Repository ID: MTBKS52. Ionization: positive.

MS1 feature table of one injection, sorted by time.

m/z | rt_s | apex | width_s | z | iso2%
522.496 | 971 | 3.5e1 | 3 | - | -
782.576 | 971 | 3.3e1 | 6 | - | -
273.168 | 971 | 3.1e1 | 4 | - | -
615.398 | 971 | 3.1e1 | 10 | - | -
839.494 | 971 | 2.2e1 | 4 | - | -
538.536 | 971 | 5.8e1 | 12 | - | -
678.684 | 971 | 5.3e1 | 5 | - | -
532.478 | 971 | 2.5e1 | 6 | - | -
601.535 | 971 | 2.5e1 | 5 | - | -
561.517 | 971 | 2.2e1 | 5 | - | -
528.553 | 971 | 2.0e1 | 4 | - | -
621.604 | 972 | 5.3e1 | 4 | - | -
647.621 | 972 | 4.7e1 | 12 | - | -
629.578 | 972 | 3.3e1 | 4 | - | -
611.627 | 972 | 3.3e1 | 3 | - | -
584.393 | 972 | 2.2e1 | 4 | - | -
674.647 | 972 | 5.5e1 | 7 | - | -
663.649 | 972 | 4.6e1 | 9 | - | -
583.603 | 972 | 2.9e1 | 10 | - | -
734.735 | 972 | 2.6e1 | 5 | - | -
562.371 | 972 | 2.1e1 | 6 | - | -
554.559 | 973 | 6.6e1 | 35 | 1 | -
660.632 | 973 | 6.0e1 | 5 | 1 | -
550.527 | 973 | 6.0e1 | 6 | - | -
413.273 | 973 | 3.8e1 | 8 | - | -
666.686 | 973 | 3.7e1 | 3 | - | -
537.512 | 973 | 3.1e1 | 7 | - | -
558.487 | 973 | 2.0e1 | 3 | - | -
650.647 | 973 | 6.5e1 | 14 | - | -
630.594 | 973 | 6.2e1 | 34 | - | -
690.682 | 973 | 5.1e1 | 8 | - | -
680.695 | 973 | 4.6e1 | 10 | - | -
593.587 | 973 | 4.3e1 | 4 | - | -
512.519 | 973 | 3.3e1 | 8 | - | -
508.482 | 973 | 3.2e1 | 6 | - | -
773.706 | 973 | 2.1e1 | 4 | - | -
616.574 | 974 | 5.6e1 | 13 | - | -
609.614 | 974 | 5.4e1 | 4 | - | -
511.500 | 974 | 2.4e1 | 4 | - | -
738.689 | 974 | 2.2e1 | 4 | - | -
